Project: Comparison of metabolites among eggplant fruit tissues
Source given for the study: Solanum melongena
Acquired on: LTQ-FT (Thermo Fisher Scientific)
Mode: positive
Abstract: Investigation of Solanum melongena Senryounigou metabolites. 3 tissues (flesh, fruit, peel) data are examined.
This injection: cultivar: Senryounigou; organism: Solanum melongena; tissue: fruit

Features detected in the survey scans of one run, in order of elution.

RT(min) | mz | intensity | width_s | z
0.29 | 294.264 | 1.0e3 | 13 | -
0.29 | 608.272 | 9.1e2 | 22 | -
0.29 | 810.306 | 5.6e2 | 19 | -
0.29 | 1139.738 | 5.0e2 | 30 | -
0.29 | 378.008 | 4.7e2 | 41 | -
0.34 | 235.176 | 2.0e3 | 60 | -
0.34 | 1119.601 | 8.1e2 | 57 | -
0.34 | 1120.782 | 6.8e2 | 63 | -
0.34 | 405.461 | 5.2e2 | 38 | -
0.34 | 405.212 | 4.1e2 | 22 | -
0.38 | 379.030 | 6.5e2 | 33 | -
0.38 | 249.202 | 4.6e2 | 41 | -
0.42 | 378.016 | 1.7e3 | 13 | -
0.47 | 810.395 | 1.4e3 | 140 | -
0.47 | 1119.642 | 1.1e3 | 78 | -
0.47 | 266.228 | 8.5e2 | 50 | -
0.47 | 379.044 | 7.5e2 | 49 | -
0.51 | 189.015 | 6.1e2 | 47 | -
0.51 | 267.238 | 6.0e2 | 19 | -
0.51 | 377.030 | 5.6e2 | 24 | -
0.51 | 1123.583 | 5.6e2 | 22 | -
0.56 | 376.019 | 1.5e3 | 11 | -
0.61 | 610.246 | 6.2e2 | 92 | -
0.61 | 380.012 | 5.1e2 | 111 | -
0.61 | 188.013 | 3.2e2 | 22 | -
0.65 | 609.320 | 6.8e2 | 55 | -
0.69 | 1146.718 | 7.0e2 | 36 | -
0.74 | 235.186 | 1.6e3 | 13 | -
0.74 | 1119.858 | 7.0e2 | 28 | -
0.74 | 266.223 | 5.9e2 | 78 | -
0.79 | 378.016 | 1.7e3 | 19 | -
0.79 | 607.265 | 1.0e3 | 52 | -
0.79 | 392.287 | 9.1e2 | 25 | -
0.79 | 294.259 | 4.4e2 | 34 | -
0.83 | 308.001 | 6.0e2 | 36 | -
0.83 | 811.351 | 5.6e2 | 59 | -
0.83 | 1103.753 | 5.1e2 | 31 | -
0.88 | 610.213 | 5.4e2 | 28 | -
0.92 | 1494.525 | 9.0e2 | 17 | -
0.92 | 1120.821 | 6.8e2 | 45 | -
0.92 | 810.308 | 6.1e2 | 17 | -
0.97 | 188.017 | 8.7e2 | 45 | -
0.97 | 391.296 | 6.6e2 | 14 | -
0.97 | 117.589 | 6.5e2 | 36 | -
0.97 | 377.030 | 5.9e2 | 57 | -
0.97 | 1103.676 | 5.1e2 | 14 | -
0.97 | 1103.615 | 5.1e2 | 11 | -
1.02 | 811.877 | 6.2e2 | 33 | -
1.02 | 188.013 | 3.2e2 | 20 | -
1.02 | 810.287 | 3.2e2 | 25 | -
1.06 | 266.234 | 1.7e3 | 28 | -
1.06 | 379.031 | 6.8e2 | 73 | -
1.06 | 1120.694 | 6.3e2 | 23 | -
1.06 | 188.018 | 4.9e2 | 67 | -
1.06 | 1133.791 | 4.5e2 | 20 | -
1.06 | 1101.465 | 4.1e2 | 23 | -
1.11 | 378.016 | 1.4e3 | 28 | -
1.11 | 1140.619 | 5.4e2 | 40 | -
1.11 | 1139.562 | 5.1e2 | 53 | -
1.11 | 1123.600 | 4.4e2 | 17 | -
1.16 | 812.421 | 8.3e2 | 50 | -
1.16 | 377.044 | 6.1e2 | 17 | -
1.16 | 266.238 | 3.1e2 | 26 | -
1.21 | 1118.855 | 7.7e2 | 14 | -
1.21 | 391.291 | 7.4e2 | 207 | -
1.21 | 1120.640 | 4.5e2 | 47 | -
1.21 | 405.208 | 4.4e2 | 48 | -
1.21 | 392.278 | 3.6e2 | 17 | -
1.25 | 1147.719 | 4.8e2 | 60 | -
1.25 | 249.202 | 3.8e2 | 72 | -
1.30 | 1118.772 | 1.9e3 | 20 | -
1.30 | 1139.743 | 4.8e2 | 66 | -
1.30 | 810.984 | 4.2e2 | 151 | -
1.40 | 551.854 | 9.8e2 | 20 | -
1.40 | 382.030 | 6.1e2 | 125 | -
1.40 | 1123.739 | 4.2e2 | 24 | -
1.49 | 641.271 | 6.2e2 | 30 | -
1.49 | 392.290 | 5.4e2 | 21 | -
1.49 | 625.262 | 4.3e2 | 24 | -
1.49 | 1123.629 | 4.1e2 | 18 | -
1.54 | 1123.704 | 5.5e2 | 30 | -
1.54 | 608.267 | 4.6e2 | 21 | -
1.59 | 378.016 | 1.2e3 | 86 | -
1.59 | 308.001 | 6.3e2 | 27 | -
1.59 | 811.883 | 4.5e2 | 21 | -
1.59 | 551.339 | 3.4e2 | 39 | -
1.65 | 609.268 | 1.2e3 | 55 | -
1.65 | 224.187 | 6.1e2 | 46 | -
1.65 | 1119.556 | 5.0e2 | 73 | -
1.65 | 551.833 | 4.2e2 | 30 | -
1.75 | 189.015 | 4.2e2 | 186 | -
1.80 | 377.031 | 4.1e2 | 24 | -
1.80 | 810.790 | 3.7e2 | 24 | -
1.80 | 610.212 | 3.7e2 | 46 | -
1.80 | 811.484 | 3.2e2 | 27 | -
1.80 | 391.264 | 3.2e2 | 43 | -
1.85 | 625.291 | 6.6e2 | 21 | -
1.85 | 1139.702 | 4.7e2 | 140 | -
1.85 | 198.183 | 2.6e2 | 49 | -
1.90 | 266.234 | 8.8e2 | 30 | -
